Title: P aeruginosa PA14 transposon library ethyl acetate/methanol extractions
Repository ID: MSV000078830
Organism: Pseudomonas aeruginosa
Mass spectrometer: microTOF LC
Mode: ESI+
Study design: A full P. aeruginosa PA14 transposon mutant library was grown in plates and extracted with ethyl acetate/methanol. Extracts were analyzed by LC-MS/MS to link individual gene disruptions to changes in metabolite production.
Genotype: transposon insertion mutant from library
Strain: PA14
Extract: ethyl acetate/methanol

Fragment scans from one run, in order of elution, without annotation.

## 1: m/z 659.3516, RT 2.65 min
top: 344.1819. high: 169.0974 199.1086 227.1033. mid: 120.0832 141.1026 229.1315 245.1195 247.1234 298.1497 345.1858 491.2497 588.3091 659.3456.

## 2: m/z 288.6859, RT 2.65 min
top: 110.0719 178.1353 223.1570. high: 116.0717 224.1678 251.1522. mid: 70.0653 93.0447 111.0750 138.0737 167.1487 206.1339 207.1235 208.0694.

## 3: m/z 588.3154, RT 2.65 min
top: 344.1822. high: 199.1072 217.1329 227.0998 229.1241 263.1505. mid: 155.0804 183.1471 211.1429 218.1374 245.1273 247.1292 326.1753 345.1867.

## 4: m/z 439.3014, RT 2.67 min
top: 183.1502 211.1457. high: 86.0970 229.1553 326.2063. mid: 70.0667 98.0608 116.0708 126.0554 184.1491 212.1476 255.1712 324.2277 327.2159.

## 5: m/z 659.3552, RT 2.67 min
top: 344.1827. high: 141.1041 169.0972 227.1026 229.1188. mid: 199.1077 217.1338 245.1245 247.1310 298.1538 316.1668 326.1705 345.1862 491.2492.

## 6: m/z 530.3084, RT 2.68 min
top: 229.1544. high: 127.0881 155.0821 286.1786 383.2313. mid: 70.0652 120.0833 217.1353 230.1605 240.1712 245.1280 284.1412 287.1753 384.2383.

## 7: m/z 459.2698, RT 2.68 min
top: 263.1386 360.1925. high: 98.0598 169.1344. mid: 70.0615 170.1309 197.1276 213.1291 264.1450 361.1971 379.1842.

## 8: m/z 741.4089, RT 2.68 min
top: 230.1145 512.2838. high: 155.0811 183.1484 217.1313 240.1668 245.1295 337.2239 365.2200 484.2904 485.2945 513.2863 594.3242. mid: 252.1365.

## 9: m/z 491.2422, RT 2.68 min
top: 201.1061 217.1349 229.0991 245.1285 263.1385 376.1687. high: 70.0651 104.0540 116.0730 120.0826 181.0968 218.1382 328.1668 360.1877.

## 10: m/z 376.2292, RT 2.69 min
top: 229.1532. high: 116.0740 120.0830 218.1367. mid: 84.0801 121.0821 184.1490 186.1247 188.0707 230.1563 240.1282 263.1398 282.1634 358.2563.

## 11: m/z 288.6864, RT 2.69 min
top: 110.0717 178.1348 223.1560. high: 70.0664 116.0730 251.1442. mid: 93.0447 98.0472 143.0961 159.0655 179.1239 188.0795 224.1701 272.1673.

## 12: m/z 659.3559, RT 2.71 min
top: 344.1841. high: 141.1030 169.0973 227.1044. mid: 120.0823 199.1085 217.1337 229.1205 247.1266 298.1570 316.1674 345.1861 413.2181 491.2531.

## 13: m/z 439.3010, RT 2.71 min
top: 183.1514 211.1452. high: 229.1564 326.2112. mid: 86.0949 116.0705 184.1539 212.1493 324.2325 327.2149.

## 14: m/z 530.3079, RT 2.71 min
top: 229.1566. high: 127.0879 155.0822. mid: 120.0819 217.1345 230.1576 245.1284 284.1411 286.1755 302.1477 383.2321.

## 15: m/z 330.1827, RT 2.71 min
top: 70.0662 120.0802 141.1039 169.0961 217.1348 298.1561. high: 72.0805 174.0420 183.1059 199.1115 218.1312 245.1290 270.1609 299.1646.

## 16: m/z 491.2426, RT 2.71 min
top: 201.1041 217.1335 229.1004 245.1295 263.1397 376.1704. high: 104.0543 116.0691 120.0853 181.0992 246.1355 328.1667 360.1928 377.1705.

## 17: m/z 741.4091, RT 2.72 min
top: 230.1130 365.2200 484.2929 512.2888. high: 155.0847 183.1484 217.1371 252.1327 285.1994 302.1593 337.2241 399.1981 485.2963 513.2870.

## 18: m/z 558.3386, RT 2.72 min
top: 263.1409 360.1930. high: 361.1986. mid: 70.0672 171.1487 195.1160 199.1411 229.1576 264.1453 326.1961.

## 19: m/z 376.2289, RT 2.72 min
top: 229.1552. high: 70.0649 120.0828 217.1309 301.1817. mid: 103.0515 125.0680 147.1120 181.1344 183.1474 209.1192 281.1476 294.6772 330.1659.

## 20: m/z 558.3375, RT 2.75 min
top: 263.1403 360.1927. high: 361.1946. mid: 166.0853 171.1453 199.1428 217.1305 229.1534 245.1242 264.1417 326.2093.

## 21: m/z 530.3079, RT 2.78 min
top: 229.1567. high: 127.0879 155.0815 383.2292. mid: 70.0662 120.0812 183.1529 217.1351 230.1566 245.1298 284.1378 286.1772 302.1512.

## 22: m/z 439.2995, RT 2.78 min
top: 229.1562 326.2072. high: 70.0652 183.1491 211.1448 226.1556. mid: 86.0977 98.0615 116.0736 195.1130 217.1366 230.1588 279.1407 327.2107.

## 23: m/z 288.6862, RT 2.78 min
top: 110.0727. high: 178.1372 223.1528 224.1656 251.1470. mid: 70.0642 111.0721 116.0703 143.0963 179.1345 193.1398 214.1076 233.1539 256.1734.

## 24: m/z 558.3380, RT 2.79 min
top: 263.1411 360.1934. high: 264.1431 361.1913. mid: 98.0615 126.0607 171.1501 183.1493 195.1103 203.0979 217.1308 226.1579 229.1594 362.2039.

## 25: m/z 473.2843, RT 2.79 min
top: 217.1350 229.1570. high: 230.1578 376.2220. mid: 184.1493 211.1449 215.1348 219.1266 245.1273 246.1302 308.9838 333.1707 334.1487 360.1898.

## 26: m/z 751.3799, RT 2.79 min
top: 489.2339. high: 166.0847 197.1293 209.0881 233.1272 261.1239 263.1360 326.1771 360.1946 490.2360. mid: 227.1079 234.1253 244.1667 461.2273.

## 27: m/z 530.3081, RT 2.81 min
top: 229.1565. high: 127.0873 155.0817. mid: 120.0811 217.1349 230.1577 284.1400 286.1783 302.1481 383.2302.

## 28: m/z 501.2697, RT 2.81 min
top: 230.1144. high: 155.0812 183.1505 184.0731 213.0872 217.1330 229.0970 245.1294 252.1371 261.1240 337.2236. mid: 233.1275 365.2145 408.1915.

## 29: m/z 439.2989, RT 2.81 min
top: 229.1577 326.2083. high: 86.0951 126.0535 183.1477 211.1417 226.1522 230.1566. mid: 98.0580 195.1113 217.1255 274.1595 279.1310 327.2130.

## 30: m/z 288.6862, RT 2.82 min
top: 110.0720. high: 70.0660 95.0628 107.0626 111.0764 116.0701 178.1339 223.1582 251.1557. mid: 96.0568 159.0629 179.1408 220.1373 224.1598.

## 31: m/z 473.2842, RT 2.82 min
top: 229.1567. high: 217.1301 218.1441 263.1404. mid: 70.0665 84.0802 122.0919 155.0795 170.0704 215.1908 225.1113 245.1281 247.0471 324.6508.

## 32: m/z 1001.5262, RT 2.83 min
top: 230.1152 337.2206 365.2183 594.3221. high: 136.0762 183.1497 233.1261 245.1291 252.1340 261.1236 338.2263 408.1931 595.3336 772.3981.

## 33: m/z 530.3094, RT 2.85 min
top: 229.1571. high: 127.0879 155.0818. mid: 70.0657 230.1588 284.1403.

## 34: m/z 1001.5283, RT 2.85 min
top: 230.1162 337.2239 365.2214 594.3287. high: 155.0834 183.1507 217.1334 233.1239 252.1339 261.1251 512.2847 595.3307 741.3995 772.4063.

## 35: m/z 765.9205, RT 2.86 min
top: 229.1561. high: 155.0821 530.2935. mid: 120.0799 183.1517 230.1511 245.1313 261.1173 302.1514 337.2185 365.2216 376.2206 531.3019 594.3241.

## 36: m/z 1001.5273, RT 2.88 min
top: 230.1131 337.2223 365.2188 594.3204. high: 183.1512 233.1273 252.1326 261.1237 338.2259 390.1828 512.2812 595.3292 773.4117 1001.5134.

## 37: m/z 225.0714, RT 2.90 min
top: 179.0615. high: 207.0562. mid: 92.0515 152.0514 153.0542 154.1523 169.0579 170.0622 171.0445 178.0337 180.0642 208.0582 210.0882 225.0716.

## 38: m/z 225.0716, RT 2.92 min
top: 179.0602. high: 153.0463 180.0615 207.0580 208.0557. mid: 125.0323 129.0482 130.0349 152.0490 171.0611 181.0714 196.0742 198.0696 225.0728.

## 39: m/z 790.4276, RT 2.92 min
top: 383.2301. high: 155.0813 229.1569 233.1282 245.1263 261.1201 286.1790 408.1957 530.2889. mid: 136.0708 217.1437 384.2306 399.2060 790.4260.

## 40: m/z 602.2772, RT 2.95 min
top: 217.1356. high: 116.0691 167.0796 218.1395 245.1317 257.0929 263.1370 340.1372. mid: 243.0842 244.1302 341.1366 360.1945 361.1965 459.1986.

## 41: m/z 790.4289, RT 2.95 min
top: 229.1548 383.2303. high: 233.1306 261.1269 286.1800 384.2346 530.2972 790.4232. mid: 155.0798 217.1371 230.1579 234.1317 245.1264 408.1967.

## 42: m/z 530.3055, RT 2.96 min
top: 229.1593. high: 155.0812. mid: 190.0609 219.0798 227.1202 230.1597 245.1358 274.1382 290.1216 315.1436 358.2213 371.2115 384.2291 483.2455.

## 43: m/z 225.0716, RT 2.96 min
top: 179.0595 207.0564. high: 180.0648. mid: 129.0484 152.0546 153.0465 170.0655 171.0572 178.0339 181.0746 197.0665 209.0671.

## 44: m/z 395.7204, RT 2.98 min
top: 70.0651 136.0751 217.1349 245.1265 261.1272. high: 119.0470 120.0813 127.0863 155.0807 233.1273 246.1352 290.1456. mid: 98.0664 371.2093.

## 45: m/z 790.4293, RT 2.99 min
top: 229.1560 383.2301. high: 286.1764 384.2312. mid: 136.0768 155.0805 183.1488 217.1353 230.1572 233.1292 261.1244 408.1918 530.2996 531.2934.

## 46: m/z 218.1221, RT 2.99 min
top: 158.0616 159.0691 162.0571. high: 146.0647 147.0707 160.0685 163.0621 175.0649 176.0690 184.0717 186.0901. mid: 92.0516 144.0436 205.1015.

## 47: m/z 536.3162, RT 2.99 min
top: 229.1561 326.2126. mid: 105.0672 111.0766 165.1115 169.1327 203.0897 230.1570 266.1862 308.1637 318.1606 327.2208 355.6920 465.3110.

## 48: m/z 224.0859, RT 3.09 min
top: 179.0616. high: 207.0531. mid: 153.0485 171.0524 178.0247 180.0651 197.0747 208.0598.

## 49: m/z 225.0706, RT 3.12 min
top: 179.0587. high: 120.0487 178.0287 180.0688 207.0528. mid: 116.9701 131.0470 149.0353 150.0311 152.0488 153.0424 198.0963 208.0535 225.0679.

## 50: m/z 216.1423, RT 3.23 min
top: 159.0686 216.1385. high: 130.0654. mid: 146.0777 158.0592 160.0732 170.0954 172.0751.

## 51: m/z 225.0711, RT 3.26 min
top: 179.0612. high: 152.0479 180.0651 207.0548. mid: 141.9548 155.0319 159.0737 170.0621 171.0495 181.0800 184.0714 197.0697 208.0603 211.0870.

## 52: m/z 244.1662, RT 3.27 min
top: 244.1690. high: 158.0607 159.0650 160.0757 172.0795 175.0623 184.0744 185.0782 242.1601. mid: 144.0739 146.0589 187.1019 190.1572 209.0822.

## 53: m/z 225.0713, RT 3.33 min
top: 179.0598. high: 180.0613 207.0534. mid: 129.0479 152.0490 153.0459 159.0677 170.0668 171.0572 172.0669 208.0559 209.0633.

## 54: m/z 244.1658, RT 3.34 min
top: 159.0690 172.0778 244.1691. high: 158.0530 160.0686 174.0558 184.0763 185.0873 242.1502. mid: 162.0456 175.0653 188.0618 200.0746 224.1078.

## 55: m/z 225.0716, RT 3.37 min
top: 179.0608. high: 180.0637 207.0564. mid: 152.0508 153.0466 170.0594 171.0529 197.0708 208.0581.

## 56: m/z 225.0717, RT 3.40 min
top: 179.0596. high: 180.0621 207.0549. mid: 152.0505 153.0429 171.0596 197.0705 198.0781 208.0583.

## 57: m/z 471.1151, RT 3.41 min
top: 247.0474. mid: 179.0552 224.1364 244.1331 246.1588 246.8655 248.0500 249.0710 250.1385 260.1531 262.0417 279.0985 346.1740 469.2362.

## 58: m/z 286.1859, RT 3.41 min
top: 159.0685 198.0918 286.1819. high: 102.0894 131.8360 147.0729 162.0538 172.0776 175.0653 183.0692 184.0767 185.0878 202.0903 270.1874.

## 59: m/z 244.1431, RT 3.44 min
top: 159.0673 176.0721. high: 145.0471 158.0590 172.0776 175.0614 184.0750 186.0865 197.0804 198.0896 212.1124. mid: 146.0607 214.0887 226.1260.

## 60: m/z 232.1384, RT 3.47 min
top: 175.0632 232.1357. high: 146.0601 176.0695. mid: 130.0639 131.0763 144.0816 147.0672 160.0964 186.0884 188.0690 190.0781 215.7523 230.1572.

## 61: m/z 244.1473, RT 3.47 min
top: 159.0708. high: 158.0605 160.0753 172.0779 184.0768 185.0834 212.1070. mid: 145.0549 156.0813 171.0777 175.0637 187.0583 200.1022 213.1205.

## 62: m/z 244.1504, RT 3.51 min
top: 159.0695 172.0727 183.0695 184.0736 185.0789 186.0621 242.1560. high: 144.0482 158.0588 162.0583 171.0656 175.0641 212.1059 213.1096.

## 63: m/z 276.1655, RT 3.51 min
top: 175.0612 274.1849. high: 147.0655 188.0718 202.0874 258.1481 276.1620. mid: 159.0691 162.0538 172.0724 176.0658 186.0851 204.0982 220.9798.

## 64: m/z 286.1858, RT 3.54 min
top: 159.0666 184.0775 198.0906 270.1842. high: 156.0789 158.0595 160.0785 162.0558 172.0759 175.0606 183.0674 186.0831 199.0933 207.0866.

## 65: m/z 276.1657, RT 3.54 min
top: 175.0632. high: 202.0890 274.1778 276.1625. mid: 132.0430 146.0580 159.0682 162.0458 163.0616 174.0519 186.0541 188.0715 189.0697 191.0810.

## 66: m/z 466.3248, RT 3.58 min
top: 319.2395 337.2513 412.2812. high: 159.1136 161.1238 199.1515 209.1378 211.1507 213.1605 225.1635 243.1784 295.2440 338.2398 413.2807.

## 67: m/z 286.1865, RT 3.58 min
top: 159.0685 172.0767 175.0615 184.0757 198.0921 270.1878. high: 156.0826 160.0757 162.0555 183.0682 185.0669 186.0836 199.0957 284.1968.

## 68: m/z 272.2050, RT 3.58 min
top: 159.0686 172.0761 184.0787 185.0850 270.1841. high: 168.0830 173.0806 175.0651 186.0883 198.0900. mid: 158.0568 160.0725 187.1039 230.1598.

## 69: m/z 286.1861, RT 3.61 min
top: 159.0656 184.0778 198.0907 270.1882. high: 155.0635 158.0623 160.0713 172.0773 173.0786 175.0634 183.0740 185.0837 186.0610 201.0829.

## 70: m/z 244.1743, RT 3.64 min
top: 159.0690. high: 160.0689 172.0793 184.0744. mid: 120.0440 130.0638 145.0549 158.0744 162.0500 168.0792 173.0845 175.0649 186.0898 242.1549.

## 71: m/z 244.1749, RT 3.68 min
top: 159.0679 244.1709. high: 172.0770. mid: 158.0610 160.0718 168.0788 173.0843 175.0596 185.0821 186.0938 242.1535. low: 120.0438 162.0587 184.0802.

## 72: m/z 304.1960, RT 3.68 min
top: 286.1821. high: 159.0654 172.0794 175.0618 184.0692 210.0945 287.1826 302.1850. mid: 146.0544 160.0800 174.0532 186.0570 198.0910 199.0873.

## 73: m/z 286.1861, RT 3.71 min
top: 158.0628 159.0673 172.0793 184.0772 198.0925 270.1827. high: 160.0751 162.0573 175.0649 185.0844 188.0680 199.0988 212.1101 226.1213.

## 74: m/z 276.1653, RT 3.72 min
top: 175.0632 274.1807. high: 147.0656 148.0643 159.0659 162.0541 176.0686 186.0832 188.0668 202.0800. mid: 131.0763 189.0892 191.8951 244.1268.

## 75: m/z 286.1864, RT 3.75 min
top: 198.0929 286.1834. high: 158.0580 159.0696 160.0719 162.0527 183.0668 184.0739 185.0799 240.1403 270.1863. mid: 130.0638 175.0610 188.0722.

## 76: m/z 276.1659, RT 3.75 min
top: 175.0618. high: 188.0679 258.1459 274.1844 276.1619. mid: 147.0715 159.0632 160.0721 172.0737 176.0657 178.0485 202.0869 203.0910 254.8587.

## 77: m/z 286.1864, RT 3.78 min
top: 159.0685 270.1861. high: 160.0714 162.0532 172.0762 183.0688 184.0767 185.0857 198.0930 199.0943 212.1069. mid: 158.0571 186.0871 271.1878.

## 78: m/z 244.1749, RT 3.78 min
top: 159.0682. high: 172.0755 184.0725 242.1553. mid: 130.0635 158.0574 160.0754 173.0840 175.0621 185.0776 186.0884 198.0959.

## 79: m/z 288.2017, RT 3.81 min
top: 270.1858 286.1812 288.1974. high: 158.0611 159.0685 172.0771 183.0687 184.0749 198.0913 271.1840. mid: 162.0555 174.0553 175.0619 186.0878.

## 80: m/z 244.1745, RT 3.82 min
top: 159.0673. high: 160.0714 172.0756 173.0835 175.0610. mid: 130.0638 147.0606 184.0758 185.0845 186.0860 242.1511.

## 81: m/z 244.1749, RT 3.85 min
top: 159.0689. high: 172.0757 184.0745 242.1534. mid: 146.0601 160.0705 168.0786 185.0824 186.0876.

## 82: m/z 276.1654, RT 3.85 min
top: 175.0625 274.1821. high: 188.0759 202.0857. mid: 146.0579 147.0657 159.0695 162.0570 172.0744 174.0541 176.0719 186.0860 203.0890.

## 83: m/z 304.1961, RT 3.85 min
top: 286.1813. high: 159.0673 184.0760. mid: 110.0645 134.0598 146.0625 158.0592 160.0812 175.0610 185.0762 186.0521 210.0975 212.0979 287.1902.

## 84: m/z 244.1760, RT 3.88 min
top: 159.0687. high: 172.0760 184.0746. mid: 130.0638 158.0573 160.0719 173.0811 185.0831 242.1546.

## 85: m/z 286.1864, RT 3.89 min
top: 159.0679 184.0739 198.0903. high: 158.0578 162.0567 172.0763 175.0638 183.0668 185.0810 186.0807 199.0934. mid: 144.0451 146.0631 212.1060.

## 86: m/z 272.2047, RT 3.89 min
top: 159.0679 184.0765 270.1850. high: 172.0762 175.0638 185.0809 186.0880 198.0914. mid: 160.0716 168.0838 173.0840 183.0633 187.0966 188.0708.

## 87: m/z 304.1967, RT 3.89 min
top: 286.1813. high: 158.0598 159.0675 184.0798 287.1844 304.1941. mid: 162.0540 170.0973 175.0666 176.0702 196.0809 198.0963 214.0794 302.1701.

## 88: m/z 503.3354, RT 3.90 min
top: 244.1700. high: 245.1722 260.1632. mid: 153.1272 242.1530 258.1469 261.1687 276.1464.

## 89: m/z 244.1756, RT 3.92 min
top: 159.0684. high: 160.0733 172.0765. mid: 158.0605 173.0811 186.0610.

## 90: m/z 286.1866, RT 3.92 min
top: 159.0669 184.0752 198.0919. high: 158.0612 160.0705 162.0574 172.0803 174.0572 175.0654 183.0637 185.0805 186.0863 212.1102 226.1267.

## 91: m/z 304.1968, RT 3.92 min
top: 286.1807. high: 159.0680 304.1925. mid: 160.0767 174.0572 175.0604 176.0685 183.0694 184.0742 198.0898 199.1019 212.1065 268.1687 287.1852.
